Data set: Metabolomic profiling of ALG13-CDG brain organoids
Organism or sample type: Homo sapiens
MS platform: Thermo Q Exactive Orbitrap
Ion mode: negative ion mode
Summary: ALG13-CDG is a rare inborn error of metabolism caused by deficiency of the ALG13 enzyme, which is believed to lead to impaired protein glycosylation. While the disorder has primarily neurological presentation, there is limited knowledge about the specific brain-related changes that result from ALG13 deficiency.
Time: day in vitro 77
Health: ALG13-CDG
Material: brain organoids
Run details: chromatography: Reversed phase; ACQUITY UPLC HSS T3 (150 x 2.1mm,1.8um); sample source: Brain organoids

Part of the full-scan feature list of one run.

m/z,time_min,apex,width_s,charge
381.005,0.98,2.2e6,6,1
209.004,0.98,1.8e6,22,-
724.993,0.98,6.8e5,6,1
791.020,0.98,6.2e5,5,1
291.007,0.99,3.1e6,21,-
373.010,0.99,2.4e6,20,-
642.992,0.99,8.2e5,7,1
455.014,1.00,1.4e6,18,-
806.995,1.00,5.1e5,6,1
155.033,1.01,5.4e5,18,-
127.997,1.02,1.4e6,18,-
879.041,1.03,9.3e5,10,-
862.001,1.03,6.8e5,7,-
502.975,1.04,1.4e6,10,1
470.988,1.04,1.3e6,18,1
716.041,1.04,1.0e6,9,1
537.017,1.04,8.6e5,17,-
568.966,1.04,6.7e5,17,-
619.020,1.04,5.9e5,17,-
836.974,1.04,5.7e5,6,1
798.043,1.04,5.4e5,10,1
910.988,1.05,2.8e6,9,1
388.984,1.05,1.5e6,19,-
634.994,1.05,9.1e5,13,1
169.048,1.05,8.3e5,20,-
942.935,1.05,6.7e5,8,1
486.962,1.05,6.3e5,15,-
582.981,1.06,1.3e7,7,1
418.974,1.06,1.0e7,10,1
664.983,1.06,1.0e7,7,1
633.036,1.06,7.9e6,9,1
746.985,1.06,7.1e6,8,1
828.987,1.06,4.7e6,9,1
680.957,1.06,3.6e6,7,1
598.955,1.06,3.2e6,8,1
762.959,1.06,2.7e6,7,1
516.952,1.06,2.3e6,7,1
844.961,1.06,2.2e6,7,1
434.948,1.06,1.2e6,10,-
977.016,1.06,1.2e6,10,-
552.991,1.06,1.2e6,16,1
338.968,1.06,8.5e5,14,-
1008.962,1.06,8.0e5,8,1
787.986,1.06,7.4e5,6,1
778.933,1.06,7.1e5,7,-
779.999,1.06,7.1e5,6,2
951.988,1.06,7.0e5,7,2
860.934,1.06,6.9e5,7,1
697.998,1.06,6.8e5,5,1
869.988,1.06,6.6e5,6,1
650.968,1.06,6.2e5,10,-
254.968,1.06,6.0e5,16,-
936.015,1.06,5.9e5,5,-
918.975,1.06,5.7e5,8,2
614.929,1.06,5.6e5,6,-
72.115,1.06,5.5e5,8,-
772.012,1.06,5.4e5,7,2
571.088,1.06,5.1e5,9,-
649.010,1.07,1.4e7,8,1
551.033,1.07,1.4e7,9,1
500.977,1.07,1.1e7,9,1
731.012,1.07,9.6e6,9,1
238.994,1.07,7.8e6,17,1
813.013,1.07,5.5e6,9,1
336.970,1.07,5.3e6,14,-
715.038,1.07,4.8e6,9,-
895.015,1.07,2.6e6,9,1
797.040,1.07,2.1e6,10,-
926.962,1.07,1.7e6,8,1
992.989,1.07,1.3e6,9,1
306.981,1.07,1.2e6,20,-
821.000,1.07,1.1e6,7,1
944.002,1.07,8.0e5,7,1
473.111,1.07,7.9e5,10,1
696.931,1.07,7.5e5,6,1
903.001,1.07,7.4e5,7,1
738.998,1.07,7.2e5,7,1
716.996,1.07,7.0e5,14,-
489.085,1.07,6.4e5,9,-
959.975,1.07,5.9e5,5,2
854.014,1.07,5.4e5,7,-
877.974,1.07,5.1e5,6,2
145.098,1.08,4.1e6,14,1
227.101,1.08,3.3e6,9,1
173.104,1.08,2.6e6,9,1
255.107,1.08,1.2e6,16,-
391.107,1.08,1.0e6,10,1
309.104,1.08,9.8e5,17,-
690.011,1.08,5.1e5,6,2
131.083,1.09,5.1e5,10,-
961.042,1.10,5.3e5,11,-
263.097,1.12,4.5e6,5,1
236.065,1.14,2.2e6,9,1
318.068,1.14,6.3e5,14,-
156.991,1.19,1.6e7,5,-
212.075,1.20,1.1e7,3,-
142.020,1.20,8.5e6,9,-
141.021,1.21,1.1e6,4,1
563.987,1.26,5.3e5,13,-
127.001,1.26,7.9e6,8,-
480.985,1.26,8.5e5,12,-
579.960,1.26,5.7e5,12,-
497.957,1.27,1.6e6,12,1
415.953,1.27,1.2e6,11,1
481.983,1.28,2.7e6,12,1
398.982,1.28,1.1e6,9,-
399.980,1.29,2.6e6,10,1
414.956,1.29,5.3e5,11,-
116.929,1.30,7.5e6,12,-
221.958,1.30,6.8e5,3,-
141.020,1.30,5.7e5,5,-
317.976,1.31,5.4e6,9,1
119.035,1.31,4.1e6,6,-
142.975,1.31,7.6e5,26,-
314.978,1.31,5.7e5,9,-
154.062,1.32,4.9e6,9,1
316.978,1.32,2.6e6,8,1
116.929,1.33,8.4e6,3,-
303.961,1.33,6.9e5,7,-
234.976,1.34,1.2e7,10,1
249.978,1.34,3.2e6,12,1
232.975,1.34,3.2e6,11,1
102.056,1.34,1.9e6,2,-
291.988,1.34,1.3e6,13,-
207.968,1.34,1.1e6,12,-
221.958,1.34,9.7e5,7,-
333.950,1.34,9.1e5,8,-
208.950,1.34,7.2e5,11,-
238.969,1.34,7.0e5,11,-
177.968,1.34,5.7e5,7,-
158.939,1.35,4.4e6,7,1
155.002,1.35,1.2e6,12,-
99.926,1.35,6.0e5,18,-
115.921,1.37,4.3e6,6,-
170.044,1.38,1.3e6,8,-
266.062,1.38,1.0e6,5,1
361.018,1.38,8.0e5,5,1
265.000,1.38,6.7e5,5,1
184.059,1.39,1.1e7,4,1
200.033,1.39,1.9e6,4,1
130.944,1.39,1.6e6,13,-
276.017,1.39,6.9e5,5,-
309.104,1.39,6.3e5,4,-
132.924,1.39,6.2e5,16,-
279.015,1.40,5.7e6,5,1
227.101,1.40,4.1e6,4,1
322.057,1.40,3.1e6,4,1
278.018,1.40,2.6e6,5,1
201.981,1.40,1.9e6,5,-
321.060,1.40,1.4e6,4,1
365.100,1.40,1.3e6,3,1
404.061,1.40,6.5e5,4,-
243.075,1.40,5.2e5,4,-
115.921,1.41,4.6e6,3,-
158.119,1.41,9.5e5,12,-
96.970,1.41,8.6e5,19,-
100.934,1.41,7.4e5,16,-
145.062,1.42,2.6e6,2,-
116.921,1.42,5.1e5,12,-
282.119,1.43,3.8e6,3,1
74.025,1.43,1.9e6,2,-
294.027,1.43,6.1e5,3,-
104.035,1.44,3.7e6,2,-
199.070,1.44,5.9e5,3,-
88.041,1.45,3.5e6,2,-
156.013,1.45,3.2e6,11,-
156.028,1.45,3.0e6,3,-
220.119,1.45,2.0e6,3,1
250.984,1.45,1.8e6,3,-
171.039,1.45,1.1e6,3,-
265.995,1.45,1.1e6,3,-
186.038,1.45,1.1e6,4,-
249.987,1.45,8.6e5,3,-
146.082,1.45,6.9e5,3,-
235.130,1.45,5.7e5,3,-
255.072,1.45,5.2e5,9,-
172.002,1.45,5.0e5,3,-
201.049,1.46,1.0e6,3,-
127.051,1.47,7.1e6,2,-
118.051,1.47,5.1e6,2,-
227.065,1.47,2.6e6,7,-
242.076,1.47,1.9e6,3,1
306.167,1.47,9.1e5,4,-
231.060,1.47,6.7e5,3,-
185.054,1.47,6.3e5,3,-
74.025,1.48,1.2e7,5,1
272.086,1.48,3.6e6,3,1
331.127,1.48,2.5e6,3,1
207.045,1.48,2.2e6,5,1
288.060,1.48,8.4e5,3,-
250.104,1.48,8.1e5,3,-
271.067,1.48,6.8e5,8,-
212.075,1.49,1.4e7,18,-
316.116,1.49,8.1e6,5,1
131.046,1.49,5.3e6,5,1
221.060,1.49,4.6e6,4,-
239.017,1.49,4.6e6,4,1
161.046,1.49,3.8e6,2,-
361.137,1.49,2.8e6,3,1
242.080,1.49,2.5e6,5,1
